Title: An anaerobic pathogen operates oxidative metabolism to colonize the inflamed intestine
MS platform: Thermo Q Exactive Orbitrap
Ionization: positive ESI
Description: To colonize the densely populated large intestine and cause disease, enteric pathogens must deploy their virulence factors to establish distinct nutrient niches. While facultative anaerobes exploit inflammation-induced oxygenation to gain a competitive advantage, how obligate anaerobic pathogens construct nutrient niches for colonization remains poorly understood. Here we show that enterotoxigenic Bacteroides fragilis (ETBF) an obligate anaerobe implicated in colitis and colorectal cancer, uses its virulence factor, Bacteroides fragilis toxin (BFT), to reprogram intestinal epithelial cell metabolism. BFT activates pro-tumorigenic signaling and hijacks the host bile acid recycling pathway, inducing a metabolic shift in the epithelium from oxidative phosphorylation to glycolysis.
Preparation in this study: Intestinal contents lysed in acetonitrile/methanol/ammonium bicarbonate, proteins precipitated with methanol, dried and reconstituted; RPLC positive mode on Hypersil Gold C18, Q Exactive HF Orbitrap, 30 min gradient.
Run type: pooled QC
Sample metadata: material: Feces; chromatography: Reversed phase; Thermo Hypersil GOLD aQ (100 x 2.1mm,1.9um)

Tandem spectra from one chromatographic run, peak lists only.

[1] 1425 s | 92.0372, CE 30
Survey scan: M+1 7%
<mz>52.0185 59.9305 65.0263 79.9969 89.0023 90.0012 92.0373</mz>
<intensity>100 14 8 12 83 15 18</intensity>

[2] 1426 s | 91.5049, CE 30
<mz>52.0186 56.9652 59.9305 65.0262 79.9971 88.0042 89.0023</mz>
<intensity>61 6 11 7 15 4 100</intensity>

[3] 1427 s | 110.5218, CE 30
<mz>59.9770 69.9938 77.9992 78.9993 82.0144 86.9934 87.0046 88.0047 93.0022 97.0098 100.0250 105.0036</mz>
<intensity>1 1 21 22 2 3 20 100 1 11 2 3</intensity>

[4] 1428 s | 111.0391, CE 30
<mz>69.9937 78.9993 88.0047 93.0024 97.0097 98.9618</mz>
<intensity>2 21 100 1 14 1</intensity>

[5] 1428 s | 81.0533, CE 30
<mz>54.0342 56.9651 61.0075 63.0100 68.0428 70.0126 79.0182 81.0533</mz>
<intensity>13 100 1 1 1 5 4 84</intensity>

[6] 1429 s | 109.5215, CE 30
<mz>67.0543 67.9348 68.9820 68.9937 72.9303 76.0603 76.0733 77.0015 77.9991 82.0142 86.0069 86.9928 87.0044 96.0097 100.0245 104.9611 105.0032</mz>
<intensity>9 11 7 4 4 4 3 6 89 9 6 13 100 5 7 4 10</intensity>

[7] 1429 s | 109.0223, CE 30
<mz>67.0543 67.9351 72.0669 77.0012 77.9993 86.0071 87.0046 89.9499 98.1123</mz>
<intensity>63 92 28 81 52 68 100 27 29</intensity>

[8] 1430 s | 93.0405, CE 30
<mz>53.0220 81.9965 90.0009 91.0014</mz>
<intensity>34 100 49 94</intensity>

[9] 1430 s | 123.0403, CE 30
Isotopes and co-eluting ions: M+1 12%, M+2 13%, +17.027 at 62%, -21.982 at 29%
<mz>72.9370 81.0705 113.9640</mz>
<intensity>84 93 100</intensity>

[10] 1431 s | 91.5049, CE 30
<mz>52.0185 59.9304 65.0260 79.9971 88.0044 89.0023</mz>
<intensity>48 10 4 15 4 100</intensity>

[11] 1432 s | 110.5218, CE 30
<mz>68.9821 69.9938 72.9373 77.9991 78.9993 82.0142 86.9930 87.0045 88.0047 96.0092 97.0098 98.9613 100.0242 105.0032 106.0139</mz>
<intensity>3 2 1 28 20 2 3 24 100 1 14 1 2 1 2</intensity>

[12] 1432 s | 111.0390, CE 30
<mz>55.0545 69.9939 78.9993 87.0045 88.0046 93.0023 97.0098 98.9615</mz>
<intensity>1 1 20 2 100 1 14 2</intensity>

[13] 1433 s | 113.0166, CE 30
<mz>50.0484 57.0701 71.9401 72.9370 89.0021 90.0009 90.9478 111.1182</mz>
<intensity>18 16 17 30 16 100 17 13</intensity>

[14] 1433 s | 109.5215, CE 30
<mz>67.0543 67.9350 68.9937 77.9991 82.0147 86.0066 87.0045 100.0246 105.0035</mz>
<intensity>5 8 4 86 4 3 100 7 8</intensity>

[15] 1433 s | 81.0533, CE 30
<mz>54.0342 56.9651 70.0126 79.0182 79.0544 81.0533</mz>
<intensity>19 100 5 3 2 85</intensity>

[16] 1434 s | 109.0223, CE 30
<mz>67.0542 67.9350 77.0013 77.9990 86.0068 87.0045</mz>
<intensity>40 100 52 42 70 56</intensity>

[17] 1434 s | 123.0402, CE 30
<mz>72.9370 81.0700 95.0493 113.9638</mz>
<intensity>100 93 70 61</intensity>

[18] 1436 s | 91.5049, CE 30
<mz>52.0185 56.9649 59.9304 65.0260 79.9968 89.0022</mz>
<intensity>70 10 14 10 20 100</intensity>

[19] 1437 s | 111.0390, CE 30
<mz>69.9939 77.9992 78.9993 87.0045 88.0046 93.0026 97.0098</mz>
<intensity>2 2 20 1 100 1 16</intensity>

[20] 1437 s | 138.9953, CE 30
<mz>76.1112 113.9636 116.9717 121.0396</mz>
<intensity>64 100 97 54</intensity>

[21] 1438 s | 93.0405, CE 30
<mz>53.0221 81.9964 86.8653 90.0009 91.0015</mz>
<intensity>32 100 36 68 87</intensity>

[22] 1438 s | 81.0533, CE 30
<mz>53.0389 54.0342 56.9651 70.0125 71.0857 79.0181 79.0547 81.0533</mz>
<intensity>2 24 100 4 1 4 2 90</intensity>

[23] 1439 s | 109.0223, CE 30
<mz>67.0544 67.9349 77.0011 77.9991 86.0067 87.0043</mz>
<intensity>60 78 60 79 71 100</intensity>

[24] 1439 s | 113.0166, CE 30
<mz>71.9402 72.9372 89.0023 90.0011 90.9480 99.0065 101.0112</mz>
<intensity>15 29 23 100 30 16 14</intensity>

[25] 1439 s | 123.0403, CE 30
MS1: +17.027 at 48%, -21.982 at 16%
<mz>72.9374 81.0705 90.9479 95.0494 100.0253</mz>
<intensity>57 73 83 100 52</intensity>

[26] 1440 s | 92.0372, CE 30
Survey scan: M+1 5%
<mz>52.0186 59.9305 65.0261 70.9407 79.9970 89.0024 90.0012 92.0371</mz>
<intensity>100 9 8 4 20 75 12 13</intensity>

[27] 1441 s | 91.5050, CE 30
<mz>52.0185 56.9651 59.9305 79.9970 89.0024</mz>
<intensity>48 6 10 18 100</intensity>

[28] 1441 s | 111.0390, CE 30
<mz>57.9351 69.9939 77.9990 78.9993 87.0045 88.0046 93.0023 97.0097 98.9619</mz>
<intensity>1 2 1 20 1 100 2 15 2</intensity>

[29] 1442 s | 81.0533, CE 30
<mz>54.0342 56.9651 70.0126 79.0182 79.0546 81.0533</mz>
<intensity>16 100 4 3 3 79</intensity>

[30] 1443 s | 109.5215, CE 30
<mz>67.0541 67.9351 68.9825 68.9937 77.9991 82.0144 85.0071 86.0067 87.0044 97.8655 100.0244 105.0034</mz>
<intensity>4 8 3 3 85 4 3 3 100 2 7 6</intensity>

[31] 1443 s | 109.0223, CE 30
<mz>67.0544 67.9350 77.0013 86.0069 87.0045</mz>
<intensity>66 99 100 98 44</intensity>

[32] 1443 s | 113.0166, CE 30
<mz>59.8892 69.0448 71.9293 71.9403 72.9370 80.9955 89.0024 90.0011 90.9483</mz>
<intensity>12 21 23 20 40 21 34 100 33</intensity>

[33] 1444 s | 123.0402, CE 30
<mz>72.9371 95.0496 95.0856 100.0245 113.9639</mz>
<intensity>97 69 52 60 100</intensity>

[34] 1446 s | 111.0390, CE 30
<mz>69.9937 78.9993 87.0040 88.0046 97.0098</mz>
<intensity>1 22 3 100 14</intensity>

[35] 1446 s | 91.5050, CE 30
<mz>52.0186 56.9652 59.9305 65.0263 76.9951 79.9972 89.0023</mz>
<intensity>60 10 12 6 5 17 100</intensity>

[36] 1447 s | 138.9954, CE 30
<mz>56.9421 64.0367 93.0704 116.9721</mz>
<intensity>58 54 56 100</intensity>

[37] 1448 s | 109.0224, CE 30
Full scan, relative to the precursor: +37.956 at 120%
<mz>67.0543 67.9349 77.0012 77.9990 86.0070 87.0044</mz>
<intensity>29 73 47 35 100 61</intensity>

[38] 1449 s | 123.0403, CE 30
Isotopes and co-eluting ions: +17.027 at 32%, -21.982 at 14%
<mz>52.9642 72.9374 90.9484 95.0497 95.0866 100.0249 113.9636</mz>
<intensity>60 100 76 95 50 62 89</intensity>

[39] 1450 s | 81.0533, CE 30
<mz>54.0342 56.9651 70.0126 79.0181 79.0545 79.1039 81.0533</mz>
<intensity>12 100 5 4 3 1 61</intensity>

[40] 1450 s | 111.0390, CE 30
<mz>55.0545 77.9990 78.9993 87.0043 88.0046 93.0020 97.0097 98.9609</mz>
<intensity>1 2 22 2 100 1 15 1</intensity>

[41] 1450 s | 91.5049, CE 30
<mz>52.0185 56.9650 59.9305 65.0262 73.9816 76.9951 79.9969 88.0047 89.0024</mz>
<intensity>56 8 8 7 5 6 19 7 100</intensity>

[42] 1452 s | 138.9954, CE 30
<mz>83.0492 113.9636 116.9714</mz>
<intensity>47 100 79</intensity>

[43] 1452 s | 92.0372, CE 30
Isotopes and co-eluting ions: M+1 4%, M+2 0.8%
<mz>52.0186 59.9305 65.0262 79.9968 89.0023 90.0015 92.0373</mz>
<intensity>100 9 8 12 71 5 16</intensity>

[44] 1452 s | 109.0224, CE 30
<mz>67.0543 67.9350 77.0014 77.9992 81.0702 86.0070 87.0045</mz>
<intensity>39 100 80 46 30 89 63</intensity>

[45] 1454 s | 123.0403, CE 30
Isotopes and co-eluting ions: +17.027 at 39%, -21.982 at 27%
<mz>65.0678 72.9372 81.0700 82.0142 90.9481 95.0495 99.9482 113.9638</mz>
<intensity>41 85 45 39 78 84 71 100</intensity>

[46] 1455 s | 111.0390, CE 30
<mz>56.9653 64.9047 69.9937 77.9993 78.9993 87.0046 88.0047 97.0097</mz>
<intensity>1 1 1 3 19 3 100 17</intensity>

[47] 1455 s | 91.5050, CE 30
<mz>52.0186 56.9651 59.9304 75.9359 79.9971 88.0035 89.0023</mz>
<intensity>79 9 14 8 16 7 100</intensity>

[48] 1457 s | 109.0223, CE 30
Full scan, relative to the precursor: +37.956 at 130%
<mz>67.0543 67.9349 77.0012 77.9991 86.0067 87.0042</mz>
<intensity>55 100 80 55 96 80</intensity>

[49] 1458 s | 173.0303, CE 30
<mz>90.9035 90.9477 122.0191 131.9299 131.9505 132.0037 149.9406 149.9613 150.0145</mz>
<intensity>24 16 37 100 9 44 72 14 95</intensity>

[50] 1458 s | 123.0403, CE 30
<mz>72.9372 81.0702 82.0139 90.9480 95.0491 95.1008 113.9636</mz>
<intensity>93 52 59 84 100 35 76</intensity>

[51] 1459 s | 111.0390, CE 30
<mz>57.9351 77.9992 78.9993 80.1059 87.0044 88.0046 93.0021 97.0096 101.0249</mz>
<intensity>1 3 19 1 2 100 2 14 2</intensity>
